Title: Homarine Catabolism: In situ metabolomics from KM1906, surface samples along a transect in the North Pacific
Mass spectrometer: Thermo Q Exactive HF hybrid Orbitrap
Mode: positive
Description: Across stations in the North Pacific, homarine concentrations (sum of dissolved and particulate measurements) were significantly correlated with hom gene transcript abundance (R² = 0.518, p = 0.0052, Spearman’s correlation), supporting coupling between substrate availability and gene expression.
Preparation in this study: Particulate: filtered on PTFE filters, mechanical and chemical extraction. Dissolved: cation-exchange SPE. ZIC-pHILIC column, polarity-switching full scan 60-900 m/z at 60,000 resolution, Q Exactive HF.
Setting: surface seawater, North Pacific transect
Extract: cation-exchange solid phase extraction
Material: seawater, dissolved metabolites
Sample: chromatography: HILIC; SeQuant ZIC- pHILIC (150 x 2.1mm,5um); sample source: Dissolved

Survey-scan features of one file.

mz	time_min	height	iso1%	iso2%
161.005	3.82	8.0e4	-	-
127.043	3.82	6.2e4	-	-
230.248	3.82	5.6e4	-	-
128.047	3.82	5.5e4	-	-
139.062	3.82	3.6e4	-	-
149.117	3.82	2.2e4	-	-
460.270	3.82	2.1e4	-	-
142.004	3.82	1.9e4	-	-
262.238	3.82	1.5e4	-	-
165.066	3.84	8.8e4	-	-
138.033	3.84	2.1e4	-	-
79.042	3.84	1.9e4	-	-
199.049	3.84	1.7e4	-	-
401.887	3.84	1.7e4	-	-
482.405	3.84	1.6e4	-	-
131.061	3.84	1.5e4	-	-
129.056	3.85	6.2e4	-	-
129.050	3.85	6.2e4	-	-
709.516	3.85	2.7e4	-	-
169.122	3.85	2.5e4	-	-
169.086	3.85	2.1e4	-	-
257.056	3.85	2.1e4	-	-
192.123	3.85	2.0e4	-	-
105.070	3.85	1.9e4	-	-
416.374	3.85	1.8e4	-	-
148.039	3.87	3.1e4	-	-
72.045	3.87	2.5e4	-	-
117.041	3.87	2.0e4	-	-
318.300	3.87	2.0e4	-	-
130.060	3.88	3.1e4	-	-
218.212	3.88	2.2e4	-	-
165.139	3.88	1.7e4	-	-
111.064	3.90	5.0e4	-	-
396.916	3.90	3.7e4	-	-
438.379	3.90	2.5e4	-	-
180.102	3.90	1.9e4	-	-
167.053	3.90	1.7e4	-	-
128.053	3.91	6.8e4	-	-
374.020	3.91	2.8e4	-	-
170.154	3.91	1.9e4	-	-
140.045	3.91	1.8e4	-	-
469.939	3.91	1.7e4	-	-
208.935	3.91	1.7e4	-	-
399.891	3.91	1.7e4	-	-
202.032	3.91	1.6e4	-	-
182.118	3.93	3.1e4	-	-
229.118	3.93	2.4e4	-	-
243.207	3.93	2.4e4	-	-
382.877	3.93	2.0e4	-	-
179.064	3.93	1.6e4	-	-
101.080	3.93	1.6e4	-	-
131.057	3.95	8.7e4	-	-
281.056	3.95	2.0e4	-	-
160.133	3.95	1.9e4	-	-
141.091	3.95	1.7e4	-	-
112.067	3.95	1.7e4	-	-
350.326	3.95	1.7e4	-	-
242.045	3.95	1.6e4	-	-
150.027	3.96	2.3e4	-	-
141.983	3.96	1.9e4	-	-
254.056	3.96	1.7e4	-	-
151.050	3.96	1.7e4	-	-
162.055	3.98	6.5e4	-	-
153.091	3.98	2.2e4	-	-
183.149	3.98	1.7e4	-	-
246.243	3.98	1.7e4	-	-
132.121	3.98	1.6e4	-	-
112.112	3.99	1.9e4	-	-
136.076	3.99	1.7e4	-	-
115.087	4.01	7.3e4	-	-
157.086	4.01	1.6e4	-	-
338.056	4.02	3.8e4	-	-
552.871	4.02	2.5e4	-	-
460.269	4.02	1.8e4	-	-
256.072	4.02	1.8e4	-	-
222.112	4.02	1.8e4	-	-
117.066	4.02	1.7e4	-	-
227.302	4.04	2.1e4	-	-
322.910	4.04	2.0e4	-	-
105.034	4.04	1.9e4	-	-
193.095	4.04	1.9e4	-	-
198.149	4.04	1.5e4	-	-
358.234	4.05	1.8e4	-	-
124.112	4.05	1.8e4	-	-
141.066	4.08	4.9e4	-	-
128.144	4.08	1.8e4	-	-
281.056	4.08	1.5e4	-	-
126.055	4.10	8.3e4	-	-
157.170	4.10	2.1e4	-	-
183.102	4.10	1.9e4	-	-
288.113	4.10	1.7e4	-	-
187.062	4.12	3.7e4	-	-
227.201	4.12	2.1e4	-	-
180.982	4.12	1.9e4	-	-
340.348	4.12	1.9e4	-	-
185.154	4.12	1.8e4	-	-
203.082	4.12	1.7e4	-	-
492.324	4.13	6.2e4	-	-
284.295	4.13	1.9e4	-	-
225.123	4.13	1.8e4	-	-
98.084	4.13	1.8e4	-	-
144.928	4.15	3.1e4	-	-
125.082	4.15	2.0e4	-	-
136.112	4.15	1.5e4	-	-
214.061	4.16	7.7e4	-	-
218.073	4.16	2.3e4	-	-
231.159	4.16	2.1e4	-	-
253.061	4.16	2.0e4	-	-
75.094	4.16	1.7e4	-	-
167.045	4.18	2.2e4	-	-
113.060	4.18	2.0e4	-	-
183.149	4.18	1.8e4	-	-
218.936	4.18	1.8e4	-	-
113.035	4.19	2.5e4	-	-
181.015	4.19	1.7e4	-	-
140.143	4.21	2.8e4	-	-
152.034	4.21	2.6e4	-	-
170.154	4.21	1.8e4	-	-
139.075	4.21	1.7e4	-	-
126.128	4.21	1.6e4	-	-
144.081	4.21	1.6e4	-	-
93.045	4.22	3.2e4	-	-
96.056	4.24	3.0e4	-	-
399.891	4.24	2.2e4	-	-
104.037	4.24	1.6e4	-	-
200.968	4.24	1.6e4	-	-
170.045	4.25	7.7e4	-	-
206.045	4.25	1.9e4	-	-
150.085	4.25	1.9e4	-	-
192.123	4.25	1.5e4	-	-
131.163	4.27	2.0e4	-	-
115.076	4.27	1.9e4	-	-
257.056	4.27	1.8e4	-	-
89.060	4.27	1.8e4	-	-
106.066	4.27	1.7e4	-	-
251.223	4.27	1.7e4	-	-
136.076	4.27	1.7e4	-	-
112.051	4.29	5.0e4	-	-
384.157	4.29	3.0e4	-	-
382.877	4.29	2.1e4	-	-
196.091	4.29	2.1e4	-	-
322.910	4.30	1.8e4	-	-
157.097	4.30	1.7e4	-	-
183.169	4.30	1.6e4	-	-
288.253	4.30	1.5e4	-	-
144.081	4.32	1.7e4	-	-
199.054	4.32	1.7e4	-	-
213.077	4.32	1.6e4	-	-
135.055	4.33	6.4e4	-	-
143.054	4.33	3.1e4	-	-
117.066	4.33	2.4e4	-	-
382.130	4.33	2.0e4	-	-
94.029	4.33	1.9e4	-	-
113.079	4.33	1.8e4	-	-
140.082	4.33	1.7e4	-	-
268.155	4.33	1.6e4	-	-
113.060	4.33	1.6e4	-	-
251.985	4.33	1.6e4	-	-
234.134	4.33	1.6e4	-	-
200.071	4.35	6.0e4	-	-
108.045	4.35	1.8e4	-	-
136.051	4.36	5.7e4	-	-
150.066	4.36	3.3e4	-	-
180.102	4.36	2.1e4	-	-
219.134	4.36	2.0e4	-	-
182.081	4.36	1.6e4	-	-
179.064	4.38	1.7e4	-	-
194.063	4.39	1.6e4	-	-
135.067	4.41	2.1e4	-	-
123.056	4.41	2.0e4	-	-
709.516	4.41	1.7e4	-	-
149.117	4.41	1.6e4	-	-
159.084	4.43	1.7e4	-	-
371.327	4.43	1.6e4	-	-
84.081	4.44	1.9e4	-	-
81.045	4.46	9.3e4	-	-
91.030	4.46	7.2e4	-	-
405.135	4.46	5.0e4	-	-
168.066	4.46	3.1e4	-	-
75.094	4.46	1.6e4	-	-
416.374	4.46	1.5e4	-	-
193.060	4.47	5.2e4	-	-
112.040	4.47	4.2e4	-	-
140.054	4.47	2.7e4	-	-
126.075	4.47	1.6e4	-	-
105.034	4.49	1.9e4	-	-
159.067	4.50	4.5e4	-	-
132.121	4.50	1.9e4	-	-
143.107	4.50	1.6e4	-	-
235.108	4.52	4.5e4	-	-
187.070	4.52	2.0e4	-	-
202.144	4.52	1.6e4	-	-
140.071	4.53	5.9e4	-	-
150.055	4.53	4.9e4	-	-
278.903	4.53	3.2e4	-	-
230.056	4.53	2.2e4	-	-
186.113	4.53	1.7e4	-	-
136.112	4.53	1.5e4	-	-
228.123	4.53	1.5e4	-	-
89.060	4.55	1.7e4	-	-
